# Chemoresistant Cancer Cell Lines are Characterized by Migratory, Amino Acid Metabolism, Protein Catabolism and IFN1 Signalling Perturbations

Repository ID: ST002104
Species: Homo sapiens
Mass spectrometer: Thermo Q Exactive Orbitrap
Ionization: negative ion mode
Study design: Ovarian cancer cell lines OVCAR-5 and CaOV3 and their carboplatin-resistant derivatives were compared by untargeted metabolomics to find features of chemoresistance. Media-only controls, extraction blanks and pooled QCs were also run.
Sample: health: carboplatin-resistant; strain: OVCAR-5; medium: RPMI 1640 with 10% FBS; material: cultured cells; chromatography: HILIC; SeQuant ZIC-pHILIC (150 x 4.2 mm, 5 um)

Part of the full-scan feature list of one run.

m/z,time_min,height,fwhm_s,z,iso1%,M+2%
247.7834,10.87,2.6e5,42,-,-,-
341.0598,10.88,3.6e5,13,-,-,-
192.0333,10.88,2.7e5,23,-,-,-
218.7927,10.88,2.6e5,25,-,-,-
294.7093,10.90,2.4e5,15,-,-,-
146.0337,10.90,2.3e5,15,-,-,-
146.0261,10.90,2.3e5,16,-,-,-
131.0095,10.91,2.1e6,15,-,-,-
147.0490,10.91,1.9e6,21,-,-,-
116.0351,10.91,9.5e5,22,-,-,-
228.9077,10.91,5.3e5,13,-,-,-
144.9752,10.91,4.2e5,58,-,-,-
159.0659,10.91,2.8e5,12,-,-,-
343.8400,10.91,2.6e5,16,-,-,-
214.7976,10.93,1.9e6,27,-,-,-
212.7999,10.93,1.5e6,15,-,-,-
216.7951,10.93,1.1e6,16,-,-,-
230.9054,10.93,5.6e5,11,-,-,-
205.8679,10.93,5.5e5,16,-,-,-
339.9839,10.93,4.6e5,11,-,-,-
141.8945,10.93,3.2e5,11,-,-,-
146.0674,10.93,2.4e5,14,-,-,-
355.0202,10.94,7.4e5,12,1,34,-
332.6594,10.94,3.7e5,10,-,-,-
241.9282,10.94,2.8e5,9,-,-,-
341.9826,10.94,2.4e5,8,-,-,-
89.0343,10.94,2.3e5,13,-,-,-
583.3448,10.96,6.4e5,11,1,48,-
259.1296,10.96,5.5e5,15,-,-,-
139.8967,10.96,4.1e5,13,-,-,-
225.9778,10.96,3.6e5,19,-,-,-
189.8370,10.96,2.3e5,29,-,-,-
394.6604,10.96,2.3e5,12,-,-,-
168.0276,10.97,2.7e5,10,-,-,-
126.0194,10.99,6.3e5,18,-,-,-
203.0671,10.99,3.3e5,25,-,-,-
165.0765,11.00,1.9e6,13,1,9,-
144.0300,11.00,1.4e6,21,-,-,-
305.7281,11.00,3.5e5,17,-,-,-
589.1988,11.03,4.2e5,19,-,-,-
354.0249,11.03,2.2e5,10,-,-,-
357.0185,11.05,5.2e5,17,-,-,-
147.0295,11.05,2.5e5,24,-,-,-
119.0347,11.06,7.4e5,16,-,-,-
267.9682,11.06,2.2e5,11,-,-,-
494.5917,11.08,4.6e5,9,-,-,-
492.5935,11.08,4.5e5,25,-,-,-
490.5956,11.08,4.5e5,12,-,-,-
600.3787,11.08,3.2e5,14,-,-,-
359.0159,11.09,6.0e5,12,-,-,-
287.7973,11.09,4.6e5,69,-,-,-
784.1483,11.11,2.3e5,16,-,-,-
587.2002,11.12,1.2e6,17,1,27,-
561.5616,11.12,4.2e5,14,-,-,-
401.6629,11.14,1.9e6,43,-,-,-
405.6587,11.14,1.1e6,25,-,-,-
247.9391,11.14,1.0e6,17,-,-,-
399.6651,11.14,8.9e5,24,-,-,-
470.6315,11.14,8.0e5,36,-,-,-
154.0572,11.14,6.8e5,11,-,-,-
227.9762,11.14,6.6e5,13,-,-,-
175.0608,11.14,5.1e5,42,-,-,-
478.6236,11.14,4.3e5,30,-,-,-
229.9736,11.14,2.3e5,14,-,-,-
403.6606,11.15,1.9e6,42,-,-,-
585.2032,11.15,9.5e5,33,1,40,-
407.6565,11.15,3.6e5,22,-,-,-
565.5578,11.15,3.5e5,13,-,-,-
474.6275,11.17,2.1e6,31,-,-,-
472.6296,11.17,2.0e6,39,-,-,-
145.0715,11.17,8.8e5,12,-,-,-
563.5602,11.18,3.8e5,21,-,-,-
168.0497,11.18,3.3e5,56,-,-,-
259.1299,11.18,2.5e5,10,-,-,-
290.0127,11.18,2.4e5,29,-,-,-
227.9665,11.18,2.2e5,9,-,-,-
118.9333,11.22,2.5e5,45,-,-,-
238.0953,11.23,2.5e5,7,-,-,-
189.0401,11.29,2.5e6,16,1,12,-
176.0021,11.29,1.1e6,15,-,-,-
315.7313,11.31,2.4e5,34,-,-,-
96.9353,11.32,2.2e6,66,-,-,-
288.9362,11.32,4.6e5,14,-,-,-
303.7301,11.34,5.6e5,22,-,-,-
321.6963,11.34,4.4e5,23,-,-,-
249.7814,11.34,3.7e5,60,-,-,-
376.1174,11.34,3.5e5,20,-,-,-
225.0641,11.34,3.4e5,16,-,-,-
145.9382,11.34,2.5e5,16,-,-,-
145.0168,11.34,2.4e5,10,-,-,-
313.7337,11.34,2.4e5,5,-,-,-
394.6599,11.34,2.3e5,9,-,-,-
597.3858,11.35,9.1e5,21,-,-,-
286.9386,11.35,6.8e5,12,-,-,-
199.1338,11.35,4.5e5,25,-,-,-
215.1094,11.35,3.6e5,9,-,-,-
144.1706,11.35,2.8e5,15,-,-,-
216.7951,11.37,2.2e6,19,-,-,-
205.8651,11.37,5.2e5,9,-,-,-
98.9666,11.37,2.4e5,5,-,-,-
246.9438,11.38,1.1e6,22,-,-,-
218.7927,11.38,6.4e5,17,-,-,-
245.9500,11.38,3.9e5,15,-,-,-
205.7945,11.38,3.1e5,7,-,-,-
137.9539,11.38,2.7e5,24,-,-,-
353.0296,11.40,2.0e6,12,1,16,-
196.8314,11.40,3.4e5,10,-,-,-
194.8339,11.40,2.9e5,14,-,-,-
251.7800,11.40,2.7e5,5,-,-,-
509.7463,11.40,2.3e5,9,-,-,-
229.0327,11.43,3.3e5,22,-,-,-
219.1749,11.43,2.7e5,22,-,-,-
355.0281,11.44,9.2e5,13,-,-,-
364.0814,11.44,3.4e5,18,-,-,-
325.6915,11.44,2.8e5,9,-,-,-
741.4960,11.46,5.5e5,29,-,-,-
283.0779,11.46,3.7e5,8,-,-,-
532.4519,11.47,3.4e5,16,-,-,-
232.0645,11.47,3.2e5,17,-,-,-
270.9713,11.49,5.9e5,15,-,-,-
145.0938,11.49,5.3e5,6,-,-,-
221.8114,11.49,3.6e5,10,-,-,-
238.1080,11.49,2.4e5,6,-,-,-
145.9362,11.50,6.2e5,6,-,-,-
205.8668,11.50,3.7e5,5,-,-,-
146.0740,11.50,3.4e5,6,-,-,-
144.1732,11.52,5.3e5,7,-,-,-
239.8186,11.52,4.8e5,14,-,-,-
336.6550,11.52,3.6e5,20,-,-,-
145.0975,11.53,6.2e5,20,-,-,-
241.8165,11.53,4.9e5,19,-,-,-
208.8332,11.53,4.8e5,14,-,-,-
355.6828,11.53,4.0e5,15,-,-,-
143.9188,11.55,1.2e6,17,-,-,-
367.8658,11.55,7.4e5,19,-,-,-
290.7974,11.56,5.5e5,12,-,-,-
371.8615,11.56,5.1e5,17,-,-,-
334.8825,11.56,4.3e5,21,-,-,-
238.8106,11.56,3.8e5,9,-,-,-
159.8933,11.56,3.5e5,18,-,-,-
221.7888,11.56,3.4e5,23,-,-,-
239.8530,11.56,3.2e5,5,-,-,-
369.8636,11.58,9.0e5,18,-,-,-
386.6974,11.58,8.8e5,11,-,-,-
240.8086,11.58,5.6e5,11,-,-,-
323.7818,11.58,5.1e5,14,-,-,-
384.6995,11.59,8.1e5,15,-,-,-
359.6785,11.59,7.9e5,15,-,-,-
213.7897,11.59,7.0e5,21,-,-,-
382.7018,11.59,4.4e5,15,-,-,-
140.9124,11.59,3.8e5,15,-,-,-
232.8510,11.61,1.6e6,15,-,-,-
252.8147,11.61,7.6e5,16,-,-,-
211.7921,11.61,4.7e5,17,-,-,-
146.9654,11.62,2.6e6,15,-,-,-
263.7777,11.62,1.3e6,17,-,-,-
319.7854,11.62,9.3e5,16,-,-,-
357.6808,11.62,7.9e5,15,-,-,-
145.0042,11.62,7.6e5,9,-,-,-
230.8530,11.64,2.0e6,14,-,-,-
337.7517,11.64,7.3e5,9,-,-,-
273.0758,11.64,6.8e5,16,-,-,-
341.7475,11.64,6.6e5,11,-,-,-
124.9909,11.64,5.7e5,12,-,-,-
509.7460,11.64,5.5e5,5,-,-,-
296.7803,11.64,3.9e5,17,-,-,-
248.8933,11.65,2.6e6,9,-,-,-
248.8191,11.65,1.7e6,13,-,-,-
250.8909,11.65,1.3e6,9,-,-,-
321.7836,11.65,1.1e6,16,-,-,-
339.7495,11.65,9.8e5,14,-,-,-
275.9432,11.65,7.3e5,12,-,-,-
243.8988,11.65,7.2e5,7,-,-,-
226.8689,11.65,5.8e5,9,-,-,-
150.9203,11.65,4.7e5,14,-,-,-
277.9413,11.65,4.3e5,6,-,-,-
250.8169,11.67,1.8e6,15,-,-,-
163.8820,11.67,1.8e6,22,-,-,-
222.8738,11.67,9.2e5,9,-,-,-
224.8708,11.67,8.7e5,10,-,-,-
144.1694,11.67,8.3e5,13,-,-,-
145.9400,11.67,7.5e5,15,-,-,-
234.8496,11.67,5.2e5,12,-,-,-
400.8604,11.67,4.9e5,6,-,-,-
361.6763,11.67,4.9e5,15,-,-,-
152.9192,11.67,3.1e5,11,-,-,-
123.9887,11.68,1.3e6,15,-,-,-
332.9548,11.68,7.3e5,9,-,-,-
334.9519,11.68,5.2e5,7,-,-,-
402.8581,11.70,3.6e5,7,-,-,-
208.0458,11.71,8.6e5,18,-,-,-
248.9241,11.71,3.5e5,11,-,-,-
375.8387,11.71,2.9e5,7,-,-,-
151.0256,11.73,2.6e6,15,-,-,-
146.0821,11.73,7.2e5,10,-,-,-
215.7872,11.73,4.3e5,16,-,-,-
288.1560,11.74,6.1e5,24,-,-,-
145.0065,11.76,1.3e6,14,-,-,-
230.0277,11.76,1.2e6,20,-,-,-
176.0713,11.76,5.3e5,169,-,-,-
